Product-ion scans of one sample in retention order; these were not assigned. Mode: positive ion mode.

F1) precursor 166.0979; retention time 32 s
{103.0559, 343}, {120.0823, 999}, {121.0853, 126}

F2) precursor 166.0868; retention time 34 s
{103.0560, 399}, {120.0821, 999}, {121.0848, 133}

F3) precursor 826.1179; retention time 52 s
{132.0807, 55}, {146.0626, 58}, {159.0906, 55}, {188.0706, 704}, {189.0713, 117}, {205.0959, 240}
{393.9711, 60}, {540.0030, 60}, {622.0288, 999}, {623.0339, 212}

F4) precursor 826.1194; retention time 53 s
{146.0599, 181}, {188.0701, 603}, {189.0727, 106}, {205.0961, 130}, {413.9700, 42}, {477.9872, 58}
{540.0056, 152}, {622.0279, 999}, {623.0292, 178}

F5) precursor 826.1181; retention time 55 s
{146.0597, 86}, {188.0702, 555}, {189.0745, 51}, {205.0964, 104}, {540.0042, 71}, {558.0205, 44}
{622.0283, 999}, {623.0321, 155}, {624.0302, 47}

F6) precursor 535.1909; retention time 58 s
{144.0832, 45}, {146.0617, 67}, {188.0701, 999}, {189.0748, 147}, {205.0955, 247}, {206.1007, 69}

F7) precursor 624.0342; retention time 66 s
{393.9678, 42}, {413.9775, 49}, {475.9930, 50}, {477.9900, 54}, {540.0025, 135}, {558.0181, 55}
{622.0279, 999}

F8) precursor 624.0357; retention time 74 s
{393.9693, 56}, {413.9726, 44}, {455.9883, 44}, {477.9868, 66}, {540.0047, 174}, {558.0142, 48}
{622.0297, 999}

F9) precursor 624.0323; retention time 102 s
{393.9694, 55}, {415.9700, 41}, {475.9900, 45}, {477.9880, 69}, {540.0049, 198}, {558.0176, 53}
{622.0286, 999}

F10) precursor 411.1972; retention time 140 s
{106.0311, 90}, {109.0294, 85}, {110.0338, 75}, {124.0388, 73}, {185.0427, 193}, {199.1806, 58}
{203.0510, 73}, {247.0558, 130}, {265.0697, 63}, {268.0816, 109}, {269.0841, 85}, {409.1109, 163}
{409.1819, 148}, {411.1985, 999}

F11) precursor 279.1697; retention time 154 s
{103.0569, 88}, {117.0733, 46}, {120.0819, 999}, {121.0843, 165}, {145.0288, 60}, {149.0590, 67}
{155.0847, 43}, {166.0847, 377}, {167.0882, 69}, {177.0534, 125}, {178.0556, 55}, {191.0849, 47}
{233.1323, 55}, {279.1678, 64}

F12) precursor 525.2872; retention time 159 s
{106.0297, 49}, {124.0401, 102}, {129.1001, 35}, {131.0501, 80}, {163.0737, 59}, {164.0784, 30}
{219.1033, 46}, {229.1517, 32}, {237.1139, 45}, {250.0705, 90}, {251.0709, 40}, {268.0808, 168}
{269.0844, 63}, {525.2859, 999}

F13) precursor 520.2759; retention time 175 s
{163.0367, 40}, {169.0673, 54}, {183.1471, 145}, {189.0896, 122}, {211.1429, 92}, {219.1006, 999}
{220.1039, 44}, {224.1031, 72}, {242.1120, 59}, {279.1661, 64}, {376.2226, 110}, {377.2305, 57}

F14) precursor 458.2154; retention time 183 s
{137.0596, 48}, {277.0896, 54}, {309.1116, 116}, {366.1099, 67}, {369.1295, 296}, {370.1333, 46}
{381.1319, 999}, {382.1359, 238}, {399.1425, 454}, {400.1461, 99}, {458.2159, 62}

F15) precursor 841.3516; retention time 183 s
{166.0866, 508}, {204.0643, 269}, {299.1380, 164}, {315.1329, 187}, {325.1164, 316}, {337.1169, 999}
{338.1202, 257}, {357.1418, 157}, {464.2159, 314}, {490.1963, 803}, {491.2001, 212}, {522.2216, 218}
{652.2493, 274}, {684.2759, 146}

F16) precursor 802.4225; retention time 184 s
{133.1018, 47}, {144.1009, 194}, {147.1158, 48}, {159.1163, 71}, {173.1359, 47}, {187.1481, 70}
{288.1432, 206}, {299.2000, 70}, {304.1383, 213}, {306.1530, 999}, {307.1567, 118}, {640.3678, 160}
{641.3713, 46}, {802.4217, 440}

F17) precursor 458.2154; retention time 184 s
{151.0411, 44}, {175.0761, 53}, {277.0873, 45}, {277.1204, 79}, {312.1121, 44}, {349.1050, 48}
{369.1315, 212}, {370.1294, 52}, {381.1315, 999}, {382.1321, 143}, {383.1328, 69}, {399.1427, 587}
{400.1461, 151}, {458.2171, 78}

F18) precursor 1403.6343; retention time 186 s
{127.0396, 78}, {145.0501, 303}, {161.1318, 66}, {163.0604, 354}, {271.2050, 173}, {289.2163, 999}
{290.2190, 194}, {325.1124, 209}, {413.3042, 60}, {431.3152, 275}, {432.3181, 67}, {451.2686, 168}
{593.3682, 215}, {755.4196, 65}

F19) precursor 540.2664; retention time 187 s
{115.0397, 72}, {127.0403, 215}, {145.0498, 415}, {161.1322, 172}, {163.0595, 206}, {167.1055, 95}
{253.1938, 179}, {271.2032, 259}, {272.2079, 94}, {289.2151, 999}, {290.2176, 205}, {433.3307, 136}
{434.3348, 95}, {451.2661, 149}

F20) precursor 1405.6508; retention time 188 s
{127.0400, 117}, {145.0506, 372}, {163.0607, 452}, {271.2057, 229}, {289.2171, 999}, {290.2195, 259}
{325.1129, 346}, {415.3199, 112}, {433.3310, 409}, {434.3340, 134}, {451.2686, 227}, {595.3848, 308}
{596.3867, 122}, {757.4376, 117}

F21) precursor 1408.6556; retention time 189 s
{127.0400, 98}, {145.0501, 353}, {163.0605, 387}, {271.2052, 153}, {289.2164, 999}, {290.2189, 252}
{325.1126, 267}, {415.3196, 89}, {433.3307, 322}, {434.3337, 102}, {451.2683, 177}, {595.3838, 250}
{596.3870, 91}, {757.4367, 77}

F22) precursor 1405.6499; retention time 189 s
{127.0400, 83}, {145.0502, 324}, {163.0605, 369}, {271.2048, 175}, {289.2164, 999}, {290.2191, 213}
{325.1128, 275}, {415.3193, 91}, {433.3309, 332}, {434.3338, 86}, {451.2684, 180}, {595.3840, 217}
{596.3871, 67}, {757.4355, 66}

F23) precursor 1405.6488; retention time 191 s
{127.0398, 96}, {145.0499, 313}, {161.1323, 64}, {163.0603, 317}, {271.2048, 157}, {289.2157, 999}
{290.2188, 173}, {325.1122, 211}, {415.3194, 84}, {433.3305, 236}, {434.3326, 80}, {451.2677, 138}
{595.3829, 198}, {596.3864, 58}

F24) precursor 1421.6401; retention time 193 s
{127.0393, 80}, {145.0497, 283}, {163.0594, 309}, {271.2054, 115}, {289.2145, 925}, {290.2185, 189}
{325.1120, 334}, {431.3141, 754}, {432.3172, 181}, {433.3280, 80}, {449.3243, 999}, {450.3282, 228}
{593.3695, 151}, {611.3767, 261}

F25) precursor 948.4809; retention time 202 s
{107.0869, 58}, {119.0874, 71}, {121.1025, 69}, {144.1018, 274}, {145.0508, 62}, {246.1336, 80}
{306.1526, 174}, {337.1170, 88}, {450.1980, 141}, {466.1901, 163}, {468.2061, 999}, {469.2102, 230}
{786.4220, 113}, {948.4781, 232}

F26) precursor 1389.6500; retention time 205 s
{127.0400, 97}, {145.0500, 490}, {163.0602, 568}, {255.2098, 399}, {256.2130, 94}, {273.2207, 999}
{274.2238, 189}, {325.1121, 415}, {417.3354, 403}, {418.3384, 119}, {435.2732, 252}, {579.3880, 394}
{580.3912, 128}, {741.4413, 126}

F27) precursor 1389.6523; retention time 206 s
{127.0396, 147}, {145.0500, 535}, {163.0605, 617}, {167.1066, 106}, {255.2100, 460}, {273.2204, 999}
{274.2234, 216}, {325.1118, 367}, {417.3354, 474}, {418.3382, 148}, {435.2722, 249}, {579.3881, 395}
{580.3911, 133}, {741.4405, 107}

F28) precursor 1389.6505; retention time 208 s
{127.0398, 176}, {145.0497, 578}, {161.1319, 130}, {163.0598, 712}, {255.2088, 500}, {273.2195, 999}
{274.2237, 175}, {325.1115, 457}, {399.3217, 99}, {417.3351, 514}, {418.3374, 170}, {435.2701, 165}
{579.3854, 390}, {580.3901, 105}

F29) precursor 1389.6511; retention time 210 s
{127.0391, 150}, {145.0489, 788}, {163.0594, 691}, {255.2093, 359}, {273.2206, 999}, {274.2219, 350}
{325.1110, 426}, {399.3239, 106}, {417.3342, 686}, {418.3365, 132}, {435.2725, 309}, {468.2098, 107}
{579.3889, 273}, {580.3923, 141}

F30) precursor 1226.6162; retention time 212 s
{129.0549, 51}, {144.1023, 147}, {145.0497, 66}, {306.1533, 119}, {450.1957, 154}, {466.1908, 132}
{468.2071, 999}, {469.2096, 184}, {470.2112, 43}, {623.2655, 74}, {1226.6143, 137}

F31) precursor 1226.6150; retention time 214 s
{127.0383, 60}, {144.1018, 217}, {145.0492, 109}, {147.0656, 62}, {163.0602, 62}, {215.1791, 58}
{306.1522, 122}, {417.3344, 90}, {450.1967, 225}, {466.1918, 193}, {468.2069, 999}, {469.2097, 295}
{623.2681, 63}, {1226.6160, 144}

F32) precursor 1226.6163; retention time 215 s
{129.0549, 122}, {144.1027, 487}, {145.0491, 272}, {145.1027, 93}, {163.0594, 139}, {215.1751, 92}
{255.2121, 89}, {306.1538, 121}, {417.3348, 203}, {450.1957, 372}, {466.1873, 200}, {468.2063, 999}
{469.2094, 225}, {756.4479, 92}

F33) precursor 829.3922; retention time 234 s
{137.0715, 66}, {146.0597, 60}, {250.1548, 999}, {251.1571, 122}, {310.1902, 119}, {312.2047, 41}
{338.1849, 121}, {356.1964, 49}, {829.3914, 53}

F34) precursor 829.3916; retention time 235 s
{120.0815, 47}, {137.0710, 61}, {146.0600, 61}, {250.1545, 999}, {251.1568, 136}, {310.1898, 110}
{312.2057, 46}, {338.1848, 107}, {356.1957, 46}, {829.3911, 40}

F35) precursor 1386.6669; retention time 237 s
{137.0594, 75}, {144.1024, 136}, {145.0279, 84}, {177.0547, 860}, {178.0568, 96}, {231.0653, 111}
{305.1009, 651}, {306.1052, 144}, {306.1538, 101}, {323.1104, 334}, {450.1959, 206}, {466.1914, 199}
{468.2065, 999}, {469.2099, 191}

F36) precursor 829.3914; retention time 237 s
{110.0722, 61}, {120.0799, 70}, {137.0710, 59}, {146.0591, 70}, {222.1585, 50}, {250.1541, 999}
{251.1565, 146}, {265.1288, 43}, {309.1234, 63}, {310.1887, 125}, {312.2061, 45}, {338.1852, 123}
{356.1953, 73}, {829.3871, 97}

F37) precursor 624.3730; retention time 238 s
{121.1002, 45}, {144.1019, 320}, {288.1428, 90}, {304.1393, 49}, {306.1531, 258}, {307.1557, 52}
{475.9896, 42}, {477.9865, 47}, {540.0041, 140}, {558.0137, 65}, {622.0285, 999}, {624.3721, 206}

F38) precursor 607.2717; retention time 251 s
{145.1005, 59}, {243.0457, 74}, {245.0627, 151}, {261.0263, 54}, {271.0426, 78}, {279.0353, 52}
{287.0368, 274}, {289.0522, 999}, {290.0539, 89}, {341.2061, 219}, {343.2208, 156}, {359.2167, 168}
{563.2747, 86}, {607.2719, 528}

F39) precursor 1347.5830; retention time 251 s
{137.0593, 66}, {145.0288, 56}, {177.0540, 999}, {178.0586, 112}, {231.0635, 66}, {304.1383, 91}
{305.1006, 506}, {306.1052, 65}, {306.1530, 282}, {307.1536, 41}, {323.1112, 354}, {324.1142, 64}
{469.1700, 43}

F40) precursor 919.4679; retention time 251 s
{145.0285, 59}, {177.0543, 999}, {178.0567, 94}, {231.0633, 41}, {305.1008, 168}, {323.1106, 88}
{789.9875, 54}

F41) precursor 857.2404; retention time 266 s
{97.0290, 99}, {105.0181, 328}, {109.0290, 255}, {127.0394, 958}, {145.0494, 586}, {146.0522, 113}
{159.0294, 195}, {189.0376, 250}, {213.0403, 175}, {231.0480, 999}, {232.0502, 155}, {249.0593, 453}
{271.0776, 110}, {273.0597, 232}

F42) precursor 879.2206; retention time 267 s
{145.0982, 52}, {157.1025, 51}, {245.0627, 62}, {363.0840, 47}, {365.1069, 41}, {389.1063, 86}
{407.1142, 363}, {408.1182, 49}, {451.1046, 999}, {452.1049, 200}, {453.1085, 40}

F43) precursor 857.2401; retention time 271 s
{97.0299, 124}, {105.0190, 372}, {109.0296, 236}, {127.0394, 999}, {145.0501, 689}, {159.0289, 153}
{169.0484, 105}, {189.0395, 345}, {213.0381, 375}, {231.0488, 701}, {232.0538, 128}, {249.0589, 591}
{253.0660, 121}, {273.0574, 329}

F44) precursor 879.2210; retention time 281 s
{173.1299, 48}, {245.0610, 63}, {365.1047, 59}, {389.1048, 127}, {407.1147, 438}, {408.1182, 110}
{451.1047, 999}, {452.1039, 160}, {453.1067, 78}

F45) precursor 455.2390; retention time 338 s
{187.0353, 67}, {291.1899, 351}, {292.1944, 74}, {455.2385, 999}

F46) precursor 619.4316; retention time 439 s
{131.0838, 225}, {147.1197, 195}, {221.1498, 525}, {299.1965, 279}, {331.9444, 249}, {351.9654, 302}
{393.9718, 370}, {413.9778, 256}, {455.9844, 213}, {475.9984, 319}, {477.9896, 309}, {540.0017, 999}
{558.0141, 521}, {619.4401, 255}

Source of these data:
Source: Capsicum annuum
Acquired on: maXis
Preparation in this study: Tissue extracted in 2:2:1 ethyl acetate:methanol:water with bead beating, dried, resuspended in 9:1 methanol:water; C18 Kinetex UHPLC, water/acetonitrile formic acid gradient, Bruker maXis QTOF ESI positive DDA.
Method: maXis QTOF, C18, positive mode
Material: fruit
Data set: 3D Nightshade MaXis
Keywords: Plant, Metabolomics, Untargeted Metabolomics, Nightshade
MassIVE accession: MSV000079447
